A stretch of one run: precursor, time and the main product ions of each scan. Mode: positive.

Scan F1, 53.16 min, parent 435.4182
137.1323(1.000)
109.1009(0.861)
123.1166(0.822)
183.1376(0.635)
95.0851(0.608)
151.1478(0.470)
417.4085(0.448)
435.4173(0.422)
97.1007(0.407)
111.1165(0.403)
179.1792(0.344)
165.1635(0.316)
165.1270(0.268)
179.1428(0.241)

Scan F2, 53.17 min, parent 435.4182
417.4552(1.000)
351.3659(0.221)
337.3615(0.164)
309.3410(0.164)
295.2853(0.144)
323.3491(0.137)
281.2650(0.133)
399.4553(0.120)
365.3889(0.118)
267.2721(0.105)
379.3657(0.095)
253.2674(0.082)
239.2350(0.081)
291.3173(0.073)

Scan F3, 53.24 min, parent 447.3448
289.1517(1.000)
141.1422(0.809)
307.1778(0.334)
99.1190(0.208)
149.0168(0.066)
83.1120(0.022)

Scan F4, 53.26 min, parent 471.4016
359.2635(1.000)
135.0174(0.410)
247.1629(0.305)
201.1365(0.046)
113.1337(0.042)
89.0551(0.038)
357.8273(0.028)

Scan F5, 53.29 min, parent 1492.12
759.6626(1.000)
733.6171(0.909)
758.6542(0.587)
732.6146(0.581)
760.6315(0.550)
734.6300(0.479)
773.6566(0.139)
747.6434(0.129)
1433.1938(0.096)
774.7173(0.078)
772.6492(0.076)
748.6118(0.074)
746.6264(0.057)
942.7126(0.051)

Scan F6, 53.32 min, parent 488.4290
471.4438(1.000)
470.4581(0.900)
432.4333(0.120)
250.2876(0.107)
431.8038(0.081)
469.4962(0.077)
234.1974(0.073)
149.1275(0.071)
366.3142(0.067)
146.1601(0.049)
268.2256(0.046)
433.2852(0.044)
460.4007(0.040)
453.4569(0.039)

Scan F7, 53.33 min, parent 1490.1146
758.6614(1.000)
732.6386(0.911)
772.6759(0.124)
746.6661(0.121)
915.8180(0.057)
1431.2886(0.049)
941.8745(0.039)

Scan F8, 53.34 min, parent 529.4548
412.4658(1.000)
511.4965(0.470)
473.3637(0.157)
512.4360(0.094)
510.8256(0.080)
217.1745(0.048)
493.6689(0.046)
356.3459(0.040)
384.3398(0.037)
329.4039(0.032)
487.4296(0.031)
483.4467(0.031)
403.3528(0.023)
471.5417(0.022)

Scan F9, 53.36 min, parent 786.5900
184.0731(1.000)
185.0765(0.229)
186.0773(0.100)
124.9996(0.037)

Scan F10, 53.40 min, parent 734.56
184.0819(1.000)
185.0558(0.251)
186.0707(0.102)

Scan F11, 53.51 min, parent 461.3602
289.1162(1.000)
303.1464(0.791)
141.1348(0.760)
155.1404(0.574)
99.1070(0.437)
307.1763(0.428)
85.1166(0.390)
321.2747(0.346)
443.4929(0.290)
149.0250(0.149)
207.1793(0.108)
113.1516(0.073)
405.4093(0.062)
444.3903(0.039)

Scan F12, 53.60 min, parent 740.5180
599.5020(1.000)
313.2733(0.821)
184.0731(0.693)
203.1792(0.141)
95.0851(0.112)
239.2366(0.092)
119.0853(0.087)
330.2787(0.081)
133.1009(0.073)
91.0537(0.063)
109.1009(0.061)
367.2835(0.057)
105.0695(0.057)
123.1166(0.050)

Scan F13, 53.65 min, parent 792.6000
651.5334(1.000)
184.0457(0.458)
607.5834(0.377)
650.6030(0.224)
649.5931(0.079)
606.5915(0.074)
605.5657(0.054)

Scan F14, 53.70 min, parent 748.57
184.0730(1.000)
185.0765(0.244)
186.0772(0.103)
748.5751(0.030)

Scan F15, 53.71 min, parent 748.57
184.0082(1.000)
185.0063(0.250)
390.2592(0.122)
186.0345(0.091)
388.2245(0.075)
730.5396(0.056)
624.5052(0.047)
359.2281(0.036)
362.1954(0.022)

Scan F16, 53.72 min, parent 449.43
431.4461(1.000)
309.3325(0.338)
267.2472(0.301)
323.3032(0.261)
365.3595(0.251)
281.2423(0.247)
291.2274(0.210)
295.2667(0.209)
239.2042(0.190)
351.3427(0.184)
379.4201(0.178)
253.2275(0.172)
141.1379(0.171)
403.4709(0.165)

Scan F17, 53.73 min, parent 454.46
436.4503(1.000)
454.4593(0.951)
380.4239(0.456)
424.4496(0.410)
408.4182(0.216)
398.1208(0.213)
149.0594(0.207)
123.1163(0.195)
366.3723(0.194)
419.4207(0.159)
298.3095(0.140)
97.1005(0.135)
412.4104(0.120)
399.1337(0.091)

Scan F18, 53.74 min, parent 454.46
419.4621(1.000)
437.4757(0.465)
401.4404(0.110)
167.1609(0.108)
123.1156(0.082)
418.6842(0.047)
408.4714(0.027)
394.4434(0.026)
297.2731(0.026)
191.1635(0.025)
398.3384(0.024)

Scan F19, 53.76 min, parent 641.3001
624.2624(1.000)
267.2388(0.518)
340.0349(0.227)
622.9858(0.049)

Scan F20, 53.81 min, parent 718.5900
577.5530(1.000)
184.0849(0.765)
576.5780(0.121)
185.0321(0.112)
700.6766(0.092)
575.5759(0.090)

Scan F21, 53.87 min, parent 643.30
626.2993(1.000)
267.3125(0.258)
342.0716(0.117)
268.1812(0.111)
269.2791(0.083)
625.1067(0.081)
341.1123(0.052)
339.9997(0.046)

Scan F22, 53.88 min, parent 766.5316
184.0730(1.000)
625.5172(0.740)
339.2885(0.406)
95.0850(0.105)
203.1791(0.083)
119.0852(0.078)
109.1009(0.070)
121.1008(0.069)
265.2519(0.067)
91.0537(0.066)
133.1009(0.061)
105.0695(0.054)
131.0854(0.053)
93.0693(0.047)

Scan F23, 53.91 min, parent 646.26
628.7300(1.000)
629.5606(0.514)
627.7369(0.431)
590.5650(0.223)
589.5320(0.148)
588.6092(0.146)
637.4611(0.092)
518.4367(0.081)
342.1472(0.076)
602.6729(0.060)
603.7791(0.058)
534.5786(0.058)
519.6308(0.057)
600.5980(0.056)

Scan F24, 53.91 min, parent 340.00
340.0041(1.000)
276.0422(0.336)
130.9911(0.240)
196.9826(0.070)
218.9845(0.033)
121.0189(0.024)
104.0160(0.024)
230.0206(0.022)
216.9895(0.020)
263.0114(0.014)
105.0240(0.014)
124.0222(0.013)
91.0079(0.012)
309.9922(0.011)

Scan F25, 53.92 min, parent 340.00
276.0478(1.000)
322.3290(0.518)
263.0793(0.394)
323.3058(0.326)
265.2577(0.310)
321.3252(0.232)
104.0853(0.231)
95.0845(0.127)
109.1284(0.114)
121.0619(0.114)
311.2905(0.107)
219.1465(0.097)
111.1514(0.090)
266.2978(0.084)

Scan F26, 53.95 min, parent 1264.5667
574.6656(1.000)
630.6522(0.938)
544.4734(0.753)
899.8285(0.731)
736.7410(0.723)
1155.9641(0.704)
565.4148(0.540)
810.0399(0.509)
810.7701(0.469)
1213.2755(0.415)
812.1150(0.413)
1102.8660(0.314)
737.4702(0.242)
309.7790(0.232)

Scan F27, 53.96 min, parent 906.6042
846.6958(1.000)
888.7429(0.624)
847.6329(0.619)
889.7398(0.389)
504.4927(0.259)
624.3552(0.247)
872.7098(0.158)
309.2342(0.131)
429.0239(0.121)
505.3569(0.111)
642.2633(0.106)
848.5491(0.095)
709.5378(0.089)
337.1750(0.089)

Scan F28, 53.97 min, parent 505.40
487.4842(1.000)
449.3127(0.325)
488.4506(0.091)
469.5315(0.082)
165.1000(0.068)
445.3867(0.068)
123.0818(0.067)
459.5441(0.063)
326.3896(0.054)
137.1505(0.053)
235.1355(0.050)
447.4187(0.048)
486.5838(0.044)
379.4684(0.044)

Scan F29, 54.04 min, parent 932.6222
872.6431(1.000)
914.8959(0.702)
308.1870(0.572)
873.5981(0.561)
504.4806(0.462)
914.2770(0.448)
923.4490(0.314)
651.4451(0.307)
603.6924(0.251)
283.2512(0.237)
655.6099(0.235)
896.6519(0.223)
892.8653(0.222)
898.0150(0.214)

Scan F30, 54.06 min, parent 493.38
475.4955(1.000)
381.2682(0.850)
437.2857(0.169)
255.1618(0.147)
151.1718(0.134)
457.4890(0.132)
448.3560(0.119)
193.1449(0.114)
123.0640(0.113)
474.5160(0.092)
125.1327(0.073)
165.1988(0.069)
137.1291(0.067)
109.0880(0.066)

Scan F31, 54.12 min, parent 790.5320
184.0730(1.000)
649.5179(0.395)
605.5493(0.172)
650.5219(0.113)
265.2521(0.070)
95.0851(0.066)
606.5527(0.060)
339.2886(0.056)
121.1008(0.050)
109.1009(0.047)
135.1166(0.044)
91.0538(0.042)
131.0853(0.040)
93.0694(0.038)

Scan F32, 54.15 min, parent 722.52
364.2470(1.000)
359.2533(0.337)
184.0440(0.236)
704.5108(0.219)
362.2731(0.066)
185.0487(0.059)
283.2500(0.055)
284.2446(0.048)
581.4682(0.043)
227.1994(0.041)
336.2111(0.034)
705.5377(0.029)
228.2170(0.025)
186.0695(0.023)

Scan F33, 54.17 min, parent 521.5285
503.5370(1.000)
151.1399(0.331)
193.1869(0.272)
485.5202(0.235)
123.1017(0.198)
125.1198(0.189)
137.0995(0.173)
165.1328(0.159)
179.1225(0.143)
109.1027(0.138)
111.0957(0.131)
502.5943(0.115)
285.3498(0.115)
139.0968(0.113)

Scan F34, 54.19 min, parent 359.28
341.2788(1.000)
135.0709(0.816)
303.1022(0.724)
267.2957(0.646)
331.3347(0.532)
233.2234(0.479)
247.2043(0.470)
159.1711(0.441)
342.3344(0.403)
251.0465(0.389)
117.1483(0.375)
197.1757(0.342)
119.0792(0.301)
185.1827(0.294)

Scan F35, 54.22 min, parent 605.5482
605.5493(1.000)
95.0851(0.294)
109.1009(0.229)
265.2520(0.175)
97.1007(0.159)
121.1009(0.136)
135.1167(0.129)
123.1166(0.126)
111.1165(0.105)
549.3109(0.103)
267.2678(0.080)
247.2416(0.074)
149.1323(0.068)
137.1323(0.060)

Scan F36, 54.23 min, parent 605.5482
265.2837(1.000)
549.4001(0.867)
267.2719(0.354)
587.6439(0.259)
247.2832(0.217)
321.3229(0.197)
531.6320(0.159)
249.3035(0.084)
135.1097(0.066)
149.1584(0.061)
137.1380(0.060)
151.1707(0.060)
586.7041(0.051)
341.4166(0.045)

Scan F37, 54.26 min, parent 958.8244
940.9162(1.000)
941.8936(0.516)
609.7572(0.288)
898.7996(0.275)
308.1253(0.267)
309.3810(0.252)
788.7803(0.226)
307.2045(0.196)
611.9164(0.195)
857.7116(0.192)
283.2096(0.167)
660.8973(0.164)
817.8518(0.161)
570.4728(0.155)

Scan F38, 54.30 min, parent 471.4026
359.2328(1.000)
135.0068(0.401)
247.1143(0.323)
113.1385(0.047)
201.0315(0.042)
89.0267(0.040)

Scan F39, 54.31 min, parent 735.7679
184.0729(1.000)
369.3911(0.893)
368.3878(0.843)
185.0764(0.074)
361.2731(0.062)
387.2881(0.050)
186.0774(0.037)
376.2600(0.025)

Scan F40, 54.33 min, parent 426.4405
263.0576(1.000)
194.9952(0.926)
265.0729(0.696)
179.0007(0.648)
247.0632(0.646)
396.4205(0.632)
300.3274(0.576)
281.0694(0.472)
210.9908(0.438)
408.4169(0.424)
279.0485(0.387)
228.9998(0.380)
180.9789(0.372)
197.0112(0.358)

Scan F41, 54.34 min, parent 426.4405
409.4081(1.000)
396.3362(0.910)
246.9847(0.862)
329.1589(0.741)
261.1945(0.655)
370.4289(0.461)
354.4328(0.395)
179.0479(0.371)
384.4603(0.328)
366.4487(0.307)
391.4158(0.295)
347.1729(0.270)
195.0334(0.219)
394.4503(0.203)

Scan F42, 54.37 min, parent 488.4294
471.4365(1.000)
470.6559(0.232)
362.1752(0.145)
432.4164(0.140)
236.2950(0.052)
159.1755(0.041)
443.4338(0.036)
376.3600(0.034)
391.1570(0.030)
348.3797(0.028)
235.0174(0.026)
284.2768(0.021)

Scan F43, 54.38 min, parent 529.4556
511.5266(1.000)
412.4413(0.181)
217.0557(0.158)
483.4713(0.086)
473.3533(0.082)
512.4614(0.071)
510.8185(0.063)
493.5768(0.059)
189.0955(0.055)
471.4857(0.036)

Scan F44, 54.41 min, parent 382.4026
327.1209(1.000)
364.4370(0.186)
284.3292(0.132)
322.3777(0.048)
141.1313(0.021)
346.4248(0.020)

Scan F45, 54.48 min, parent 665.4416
371.0239(1.000)
609.4478(0.176)
309.2834(0.064)
647.6742(0.050)
608.7635(0.040)
648.5914(0.036)
630.4849(0.027)

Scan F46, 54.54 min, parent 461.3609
289.1151(1.000)
303.1117(0.783)
141.1109(0.699)
155.1372(0.670)
99.0989(0.466)
85.1030(0.434)
307.1863(0.411)
321.1900(0.359)
443.4508(0.285)
149.0005(0.131)
113.1360(0.071)
166.9951(0.050)
123.1394(0.026)
109.1488(0.023)

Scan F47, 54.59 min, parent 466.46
449.4890(1.000)
420.4899(0.075)
408.4957(0.047)
406.4440(0.030)
368.4075(0.026)

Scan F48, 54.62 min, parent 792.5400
651.5780(1.000)
607.6460(0.162)
184.0697(0.147)
606.6816(0.040)
605.6326(0.024)

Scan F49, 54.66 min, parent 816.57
631.5803(1.000)
675.5775(0.376)
184.0431(0.123)
629.6666(0.023)
368.4284(0.022)

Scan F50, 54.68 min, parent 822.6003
184.0403(1.000)
763.5245(0.219)
637.6446(0.101)
681.6013(0.025)
639.6099(0.023)
804.7219(0.020)

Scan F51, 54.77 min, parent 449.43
431.4567(1.000)
309.2997(0.308)
323.3279(0.273)
365.3876(0.268)
281.2791(0.250)
295.2832(0.243)
267.2697(0.234)
351.3498(0.221)
253.2129(0.186)
239.2495(0.185)
337.3453(0.184)
379.3896(0.174)
225.2126(0.174)
291.2483(0.143)

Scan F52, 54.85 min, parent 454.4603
394.4037(1.000)
114.0910(0.682)
336.3617(0.663)
454.4558(0.445)
352.3932(0.425)
424.4502(0.390)
354.3711(0.296)
436.4499(0.267)
380.4248(0.214)
398.3973(0.199)
399.1352(0.154)
338.3773(0.148)
406.4389(0.137)
97.1008(0.112)

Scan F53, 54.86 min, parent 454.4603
394.4439(1.000)
419.4587(0.972)
437.4477(0.638)
436.5094(0.307)
424.4692(0.174)
167.1280(0.107)
398.3915(0.104)
123.1097(0.101)
418.6719(0.056)
396.3951(0.039)
384.4471(0.038)
191.2197(0.035)
356.3929(0.031)
399.1787(0.026)

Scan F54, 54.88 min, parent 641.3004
624.0423(1.000)
585.3756(0.848)
309.2635(0.507)
267.2160(0.375)
584.4379(0.173)
622.6975(0.171)
340.0926(0.162)
529.3128(0.063)
333.3048(0.048)
528.4850(0.036)
249.2812(0.035)
420.3224(0.027)
583.4616(0.024)
448.0504(0.023)

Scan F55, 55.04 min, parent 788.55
184.0730(1.000)
729.4810(0.649)
605.4890(0.242)
185.0766(0.217)
146.9815(0.193)
186.0774(0.170)
647.4998(0.136)
788.5485(0.111)
603.5333(0.090)
279.2674(0.052)
164.0078(0.051)
583.5086(0.043)
745.4755(0.041)
187.0803(0.028)

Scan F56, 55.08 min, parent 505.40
487.4613(1.000)
449.2817(0.179)
488.4100(0.155)
123.1130(0.083)
193.1960(0.073)
447.4580(0.072)
459.4644(0.061)
469.3206(0.061)
137.1779(0.060)
221.1615(0.046)
151.1806(0.046)
463.5605(0.045)
351.3120(0.044)
445.4252(0.040)

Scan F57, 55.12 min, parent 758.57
184.0750(1.000)
698.6171(0.576)
699.5753(0.265)
697.7780(0.072)
574.5728(0.070)
575.5753(0.031)

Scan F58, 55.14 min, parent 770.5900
184.0334(1.000)
727.5374(0.386)
185.0632(0.268)
186.0311(0.094)
629.5400(0.072)
386.2917(0.026)
647.6348(0.025)
711.5815(0.022)

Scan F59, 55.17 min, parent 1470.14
735.7134(1.000)
734.7553(0.635)
736.6438(0.549)
749.6893(0.153)
748.6771(0.090)
750.6576(0.085)
918.7726(0.062)
919.7363(0.047)
1411.3025(0.044)
917.7723(0.030)

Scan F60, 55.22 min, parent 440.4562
422.4734(1.000)
384.2436(0.171)
366.4366(0.094)
423.5089(0.048)
328.2954(0.027)

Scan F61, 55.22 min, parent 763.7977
184.0730(1.000)
185.0765(0.313)
186.0773(0.234)
382.4033(0.228)
124.9995(0.072)
187.0808(0.029)

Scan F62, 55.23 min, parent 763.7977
382.4097(1.000)
184.0401(0.684)
185.0198(0.275)
186.0280(0.195)
578.5971(0.077)
376.3632(0.041)
745.5874(0.033)
377.3134(0.031)
187.0536(0.026)

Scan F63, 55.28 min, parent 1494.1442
760.6763(1.000)
761.6473(0.938)
734.6559(0.882)
735.6204(0.806)
774.6846(0.142)
748.6522(0.137)
775.6744(0.128)
749.6353(0.122)
1436.1908(0.080)
917.6577(0.057)
918.7246(0.055)
944.7094(0.052)
943.7124(0.051)
736.3676(0.022)

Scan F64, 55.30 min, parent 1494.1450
760.6635(1.000)
734.6940(0.968)
761.5807(0.193)
735.6388(0.142)
774.6975(0.141)
748.6654(0.131)
943.7343(0.056)
917.7061(0.053)
1435.1410(0.049)
775.6975(0.025)
749.6580(0.021)

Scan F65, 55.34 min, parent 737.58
184.0731(1.000)
185.0766(0.353)
186.0774(0.276)
124.9996(0.034)
187.0810(0.033)

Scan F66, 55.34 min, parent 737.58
184.0341(1.000)
185.0276(0.410)
186.0313(0.304)
187.0242(0.044)

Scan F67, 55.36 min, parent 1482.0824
184.0730(1.000)
124.9995(0.115)
185.0765(0.108)
186.0775(0.071)
98.9837(0.057)
529.1887(0.025)
1456.1790(0.023)
639.8645(0.023)
1239.6460(0.022)
297.2020(0.021)
569.5400(0.021)
409.2565(0.020)
175.2023(0.020)

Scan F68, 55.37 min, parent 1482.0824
735.8242(1.000)
747.7200(0.949)
748.7928(0.848)
736.7334(0.743)
734.6675(0.703)
746.7213(0.674)
762.7749(0.438)
720.6610(0.320)
761.7987(0.314)
721.7438(0.271)
719.6702(0.262)
760.6667(0.210)
718.7456(0.181)
722.7581(0.159)

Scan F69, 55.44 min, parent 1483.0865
718.5840(1.000)
766.6606(0.436)
768.6503(0.432)
716.6028(0.179)
1425.2388(0.122)
736.5115(0.122)
748.7067(0.107)
780.6384(0.088)
742.8351(0.087)
782.8463(0.085)
949.7683(0.083)
761.5961(0.072)
750.7476(0.062)
792.5270(0.060)

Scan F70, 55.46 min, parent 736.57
184.0729(1.000)
185.0764(0.253)
186.0771(0.103)
124.9995(0.031)

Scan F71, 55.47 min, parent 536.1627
281.0505(1.000)
299.0611(0.743)
415.0359(0.529)
149.0445(0.503)
344.9758(0.178)
341.0170(0.151)
147.0654(0.147)
221.0838(0.145)
326.9650(0.121)
359.0276(0.113)
223.0631(0.103)
167.0551(0.066)
239.0945(0.041)
503.1075(0.030)

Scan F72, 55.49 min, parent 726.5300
365.3185(1.000)
364.3314(0.746)
366.2861(0.475)
708.6433(0.360)
362.3491(0.290)
363.4054(0.205)
361.2995(0.176)
707.6490(0.111)
585.6873(0.047)
267.3173(0.026)
670.5765(0.023)
266.3252(0.022)

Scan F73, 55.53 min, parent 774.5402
385.2730(1.000)
184.0730(0.686)
390.2756(0.236)
292.2994(0.135)
185.0765(0.125)
198.0885(0.105)
91.0537(0.074)
93.0694(0.072)
119.0852(0.066)
131.0852(0.063)
105.0695(0.061)
133.1009(0.053)
95.0850(0.049)
145.1009(0.049)

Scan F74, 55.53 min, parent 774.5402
390.3087(1.000)
385.2987(0.326)
756.6474(0.149)
184.1001(0.065)
633.6311(0.047)
391.0215(0.026)
292.3071(0.021)

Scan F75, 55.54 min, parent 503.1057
149.0445(1.000)
281.0505(0.865)
299.0609(0.620)
415.0359(0.497)
344.9757(0.424)
147.0653(0.265)
326.9654(0.254)
221.0840(0.247)
341.0171(0.210)
359.0271(0.167)
167.0548(0.132)
239.0950(0.063)
233.1176(0.056)
264.2669(0.029)

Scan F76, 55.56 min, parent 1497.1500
184.0730(1.000)
185.0766(0.175)
124.9995(0.134)
186.0773(0.071)
98.9838(0.051)

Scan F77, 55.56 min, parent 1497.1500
761.6354(1.000)
762.6313(0.956)
735.6241(0.867)
736.5992(0.841)
760.6710(0.432)
763.6227(0.403)
734.6321(0.402)
737.5797(0.301)
749.6330(0.145)
776.6636(0.141)
775.6489(0.135)
750.6382(0.125)
1438.0699(0.118)
945.7881(0.060)

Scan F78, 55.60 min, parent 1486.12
768.6147(1.000)
718.6017(0.853)
782.7229(0.212)
732.6647(0.165)
951.7173(0.082)
901.6860(0.061)
892.9968(0.054)
1427.1039(0.040)
744.8163(0.031)
919.3500(0.027)
794.8466(0.025)
859.3398(0.021)

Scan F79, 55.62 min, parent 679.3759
323.3544(1.000)
662.4281(0.829)
322.0672(0.439)
623.4825(0.236)
305.3573(0.234)
661.7225(0.231)
567.3957(0.036)
660.0884(0.035)
660.9550(0.023)

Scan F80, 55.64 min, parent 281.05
281.0505(1.000)
265.0193(0.174)
266.9987(0.035)
266.0204(0.014)
248.9876(0.008)

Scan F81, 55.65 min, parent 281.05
207.1239(1.000)
263.3102(0.425)
206.1600(0.283)
205.0680(0.198)
151.1689(0.139)
149.1259(0.103)
266.9913(0.062)
150.1213(0.058)
245.2265(0.047)
225.0431(0.040)
185.1696(0.034)
221.2643(0.025)

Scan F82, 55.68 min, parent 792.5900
651.6248(1.000)
184.0899(0.286)
607.6293(0.198)
606.7171(0.055)
734.6487(0.051)
732.5886(0.034)
605.6526(0.029)
526.3708(0.028)

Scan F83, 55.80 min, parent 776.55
184.0729(1.000)
198.0885(0.398)
386.2754(0.185)
387.2798(0.157)
385.2719(0.094)
199.0934(0.093)
293.3011(0.050)
292.2997(0.044)
185.0779(0.041)
95.0851(0.040)
613.4951(0.039)
91.0545(0.038)
635.4949(0.037)
132.8474(0.036)

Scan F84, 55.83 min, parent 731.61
184.0431(1.000)
590.5924(0.970)
713.6479(0.130)
589.6025(0.069)
607.6173(0.042)

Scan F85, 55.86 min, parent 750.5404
390.2538(1.000)
364.2786(0.634)
387.3167(0.296)
361.2783(0.235)
732.5726(0.226)
609.5208(0.134)
266.3086(0.025)

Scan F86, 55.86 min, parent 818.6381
677.6103(1.000)
184.0420(0.818)
633.6642(0.748)
760.6530(0.285)
759.6409(0.229)
552.4653(0.091)
632.7969(0.060)
631.6527(0.029)
758.6483(0.028)
506.4791(0.028)

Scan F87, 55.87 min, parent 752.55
391.3041(1.000)
390.3179(0.695)
365.2944(0.646)
734.5791(0.627)
392.2893(0.614)
364.2645(0.520)
366.2727(0.309)
388.3346(0.307)
611.5751(0.264)
362.3057(0.242)
389.3248(0.225)
363.3194(0.165)
361.2717(0.156)
387.3254(0.140)

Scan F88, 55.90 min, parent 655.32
638.1507(1.000)
281.2710(0.463)
340.0197(0.193)
636.6727(0.156)
599.5515(0.127)
371.3973(0.084)
341.3942(0.075)
553.6017(0.057)
263.2868(0.049)
597.8250(0.033)
297.3107(0.032)
173.1803(0.029)
543.3915(0.028)
598.8495(0.028)

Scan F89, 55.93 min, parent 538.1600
283.0475(1.000)
281.0504(0.889)
417.0340(0.803)
149.0445(0.791)
301.0583(0.743)
299.0611(0.628)
282.0508(0.394)
300.0611(0.281)
151.0412(0.256)
346.9731(0.255)
147.0652(0.236)
343.0139(0.214)
328.9622(0.184)
221.0838(0.178)

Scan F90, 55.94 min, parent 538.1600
521.1620(1.000)
505.0646(0.414)
520.4984(0.127)
282.9900(0.109)
281.0558(0.081)
282.0172(0.041)
301.0469(0.020)

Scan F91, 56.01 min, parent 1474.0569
724.4962(1.000)
750.6443(0.868)
768.7455(0.317)
706.7024(0.221)
732.7626(0.170)
1444.8146(0.142)
364.3138(0.128)
836.9115(0.127)
609.6462(0.120)
583.5034(0.104)
680.7313(0.102)
390.4283(0.074)
361.3600(0.069)
510.1315(0.067)

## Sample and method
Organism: Homo sapiens
MS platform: LTQ Orbitrap Velos
Material: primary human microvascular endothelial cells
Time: 24 h
Method: lipidomics, positive mode, HSS T3 column, LTQ Orbitrap Velos
Treatment: mock infection
Extract: MPLEx chloroform phase (lipids)
Title: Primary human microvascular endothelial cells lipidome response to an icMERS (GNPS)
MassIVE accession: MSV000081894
